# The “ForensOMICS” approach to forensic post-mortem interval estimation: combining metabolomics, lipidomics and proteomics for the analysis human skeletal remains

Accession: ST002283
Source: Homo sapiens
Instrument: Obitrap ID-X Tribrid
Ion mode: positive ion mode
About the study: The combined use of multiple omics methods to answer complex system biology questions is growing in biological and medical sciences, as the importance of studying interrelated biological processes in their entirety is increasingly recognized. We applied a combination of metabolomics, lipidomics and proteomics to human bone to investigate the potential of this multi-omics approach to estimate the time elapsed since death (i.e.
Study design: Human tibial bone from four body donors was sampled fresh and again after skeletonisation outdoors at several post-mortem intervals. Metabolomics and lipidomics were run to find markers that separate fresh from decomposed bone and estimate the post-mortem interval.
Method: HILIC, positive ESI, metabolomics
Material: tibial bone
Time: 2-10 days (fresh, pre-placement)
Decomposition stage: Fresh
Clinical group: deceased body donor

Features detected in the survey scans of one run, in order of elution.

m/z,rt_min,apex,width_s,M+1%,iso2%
512.2702,2.86,6.0e4,3,-,-
301.1751,2.86,5.9e4,3,-,-
228.1336,2.87,4.0e5,5,-,-
204.1224,2.87,3.7e5,3,-,-
145.0967,2.87,3.4e5,17,-,-
284.1597,2.87,2.0e5,6,-,-
250.1155,2.87,1.7e5,4,-,-
286.2369,2.87,9.9e4,8,-,-
280.1261,2.87,9.0e4,3,-,-
483.8773,2.87,8.9e4,9,-,-
301.1863,2.87,8.7e4,5,-,-
463.2161,2.87,6.8e4,7,-,-
369.2129,2.87,5.9e4,4,-,-
224.1001,2.87,5.6e4,5,-,-
295.1755,2.87,5.6e4,3,-,-
103.0862,2.87,5.4e4,10,-,-
820.5114,2.88,3.2e5,6,-,-
173.4598,2.88,3.1e5,3,-,-
219.1737,2.88,2.7e5,5,-,-
238.1156,2.88,2.6e5,5,-,-
754.9739,2.88,2.1e5,5,-,-
323.1686,2.88,1.9e5,5,-,-
502.6489,2.88,1.3e5,5,-,-
821.0133,2.88,1.2e5,8,-,-
466.2919,2.88,9.8e4,4,-,-
372.2236,2.88,7.6e4,7,-,-
247.1158,2.88,7.2e4,3,-,-
369.1765,2.88,6.2e4,4,-,-
517.3251,2.88,5.7e4,4,109,-
641.3510,2.88,5.6e4,3,-,-
690.9943,2.88,5.5e4,5,-,-
391.1588,2.88,5.3e4,3,-,-
471.2916,2.89,6.9e4,3,-,-
198.1231,2.89,6.4e4,12,-,-
437.2352,2.89,5.6e4,7,-,-
268.1536,2.90,1.3e5,5,-,-
225.1339,2.90,1.2e5,3,-,-
174.1120,2.90,1.2e5,5,-,-
239.0997,2.90,8.8e4,9,-,-
248.1022,2.90,7.9e4,4,-,-
338.1681,2.90,5.6e4,5,-,-
142.0859,2.91,8.6e4,6,-,-
199.0708,2.91,8.5e4,3,-,-
114.0546,2.91,7.3e4,3,-,-
276.1546,2.91,7.3e4,3,-,-
399.3577,2.92,3.4e5,4,22,-
124.0388,2.92,3.2e5,2,-,-
269.0528,2.92,8.3e4,2,-,-
142.0495,2.92,7.3e4,3,-,-
259.1644,2.92,6.3e4,9,-,-
236.0635,2.92,6.1e4,2,-,-
353.2066,2.93,3.3e5,6,24,-
327.2270,2.93,3.2e5,5,16,-
282.2784,2.93,2.0e5,3,-,-
184.1075,2.93,1.5e5,8,-,-
130.0859,2.93,1.5e5,4,-,-
471.7949,2.93,1.4e5,9,-,-
139.1226,2.93,1.3e5,6,-,-
173.4634,2.93,1.0e5,7,-,-
251.1132,2.93,9.2e4,5,-,-
293.1580,2.93,9.1e4,6,-,-
159.1124,2.93,8.6e4,3,-,-
274.2733,2.93,8.2e4,9,-,-
110.0597,2.93,7.7e4,4,-,-
345.2306,2.93,6.8e4,5,-,-
576.3601,2.93,5.8e4,10,-,-
312.1547,2.93,5.8e4,3,-,-
126.0910,2.93,5.6e4,5,-,-
651.1190,2.93,5.5e4,6,-,-
300.2890,2.94,2.7e5,3,-,-
350.1683,2.94,2.1e5,5,-,-
127.0498,2.94,1.3e5,3,-,-
226.1908,2.94,1.3e5,3,-,-
326.2067,2.94,1.2e5,9,-,-
207.0871,2.94,8.1e4,3,-,-
481.1719,2.94,6.9e4,5,-,-
386.2396,2.94,6.7e4,5,-,-
453.7846,2.94,6.7e4,11,-,-
269.0738,2.94,5.7e4,3,-,-
863.5346,2.95,3.9e5,6,120,-
885.5478,2.95,3.7e5,5,103,-
907.5610,2.95,3.3e5,5,70,-
155.0811,2.95,2.3e5,4,-,-
328.1859,2.95,1.9e5,5,-,-
286.1754,2.95,1.7e5,6,-,-
313.2477,2.95,1.5e5,4,-,-
242.0992,2.95,1.1e5,4,-,-
474.1751,2.95,1.0e5,4,-,-
459.1901,2.95,9.1e4,3,-,-
960.6585,2.95,8.8e4,4,61,-
326.2318,2.95,8.7e4,5,-,-
784.4878,2.95,8.3e4,11,-,-
356.2175,2.95,7.1e4,11,-,-
491.2017,2.95,7.1e4,2,-,-
130.1621,2.95,6.8e4,13,-,-
485.3323,2.95,6.3e4,4,-,-
294.1421,2.95,6.1e4,8,-,-
187.1073,2.95,5.9e4,2,-,-
139.0861,2.95,5.5e4,6,-,-
641.5378,2.95,5.4e4,4,-,-
384.2356,2.96,2.0e5,5,-,-
496.1570,2.96,1.6e5,3,-,-
324.1525,2.96,1.5e5,4,-,-
286.1391,2.96,1.4e5,5,-,-
367.2692,2.96,5.8e4,12,-,-
160.0964,2.96,3.0e5,4,-,-
362.2532,2.96,2.8e5,5,15,-
143.1175,2.96,2.6e5,4,-,-
343.1609,2.96,2.3e5,4,-,-
118.0859,2.96,1.7e5,13,-,-
308.1574,2.96,1.5e5,5,-,-
302.1703,2.96,1.1e5,4,-,-
308.1210,2.96,1.0e5,5,-,-
254.1128,2.96,9.7e4,5,-,-
958.6438,2.96,8.8e4,4,-,-
533.8410,2.96,7.7e4,7,-,-
328.2476,2.96,7.0e4,10,-,-
326.1703,2.96,7.0e4,5,-,-
344.2423,2.96,6.7e4,5,-,-
346.2767,2.96,5.8e4,32,-,-
365.1429,2.97,1.4e5,4,-,-
183.0758,2.97,1.1e5,5,-,-
267.1698,2.97,9.7e4,4,-,-
166.0858,2.97,6.6e4,5,-,-
640.4029,2.98,3.5e5,8,108,-
929.5738,2.98,2.3e5,5,76,-
494.8109,2.98,2.2e5,9,-,-
550.4179,2.98,1.6e5,10,-,-
951.5874,2.98,1.3e5,5,70,-
227.1384,2.98,1.2e5,9,-,-
348.1524,2.98,8.5e4,4,-,-
256.1285,2.98,8.4e4,15,-,-
421.1691,2.98,7.6e4,3,-,-
510.3177,2.98,7.2e4,5,-,-
923.6361,2.98,7.2e4,17,-,-
822.5715,2.98,5.8e4,5,-,-
655.4129,2.99,2.6e5,6,-,-
670.0883,2.99,1.6e5,8,-,-
242.1744,2.99,1.6e5,6,-,-
655.7473,2.99,1.4e5,7,-,-
670.4223,2.99,8.8e4,6,-,-
322.1370,2.99,6.0e4,6,-,-
402.2340,2.99,5.3e4,4,-,-
197.1279,3.00,3.0e5,5,-,-
214.1180,3.00,2.2e5,5,-,-
506.3163,3.00,7.4e4,5,-,-
143.0811,3.00,7.4e4,6,-,-
225.1227,3.01,3.6e5,5,12,-
242.1492,3.01,2.8e5,4,-,-
264.1313,3.01,9.8e4,4,-,-
483.2917,3.01,9.1e4,4,-,-
160.1328,3.01,5.7e4,2,-,-
245.2216,3.03,9.6e4,4,-,-
699.1041,3.03,8.9e4,3,110,-
166.0970,3.03,8.6e4,4,-,-
131.1174,3.04,3.9e5,3,-,-
623.9528,3.04,3.7e5,3,9,-
579.9269,3.04,3.3e5,6,-,-
156.1126,3.04,3.2e5,4,-,-
655.0782,3.04,3.2e5,6,34,-
116.0701,3.04,3.1e5,4,-,-
601.9399,3.04,3.1e5,10,-,-
734.0183,3.04,3.1e5,6,18,-
313.1854,3.04,2.9e5,7,-,-
616.4572,3.04,2.8e5,7,-,-
777.5423,3.04,2.6e5,3,-,-
835.5844,3.04,2.5e5,3,52,-
335.1675,3.04,2.5e5,6,-,-
420.2213,3.04,2.4e5,4,-,-
669.7537,3.04,2.3e5,8,-,-
357.2115,3.04,2.1e5,3,-,-
592.4183,3.04,2.1e5,3,-,-
860.6646,3.04,2.1e5,4,67,-
816.6388,3.04,1.9e5,3,45,-
418.2643,3.04,1.8e5,5,-,-
379.1942,3.04,1.8e5,3,-,-
323.1317,3.04,1.7e5,4,-,-
483.3758,3.04,1.6e5,7,-,-
374.2382,3.04,1.5e5,4,-,-
243.1696,3.04,1.4e5,5,-,-
880.1119,3.04,1.4e5,3,-,-
406.2056,3.04,1.3e5,5,-,-
299.1705,3.04,1.3e5,5,-,-
952.0888,3.04,1.3e5,2,-,-
526.4301,3.04,1.3e5,4,-,-
734.5202,3.04,1.3e5,6,44,-
596.5084,3.04,1.2e5,3,-,-
721.5056,3.04,1.1e5,5,-,-
539.3826,3.04,1.1e5,3,-,-
771.0500,3.04,1.1e5,4,-,-
612.5031,3.04,1.1e5,3,-,-
255.1695,3.04,1.0e5,3,-,-
462.2906,3.04,1.0e5,5,-,-
305.1564,3.04,9.9e4,6,-,-
993.7474,3.04,9.9e4,3,-,-
534.3868,3.04,9.8e4,8,-,-
636.4443,3.04,9.6e4,3,-,-
684.4292,3.04,9.3e4,6,161,-
508.4561,3.04,9.2e4,3,-,-
793.0631,3.04,9.2e4,3,-,-
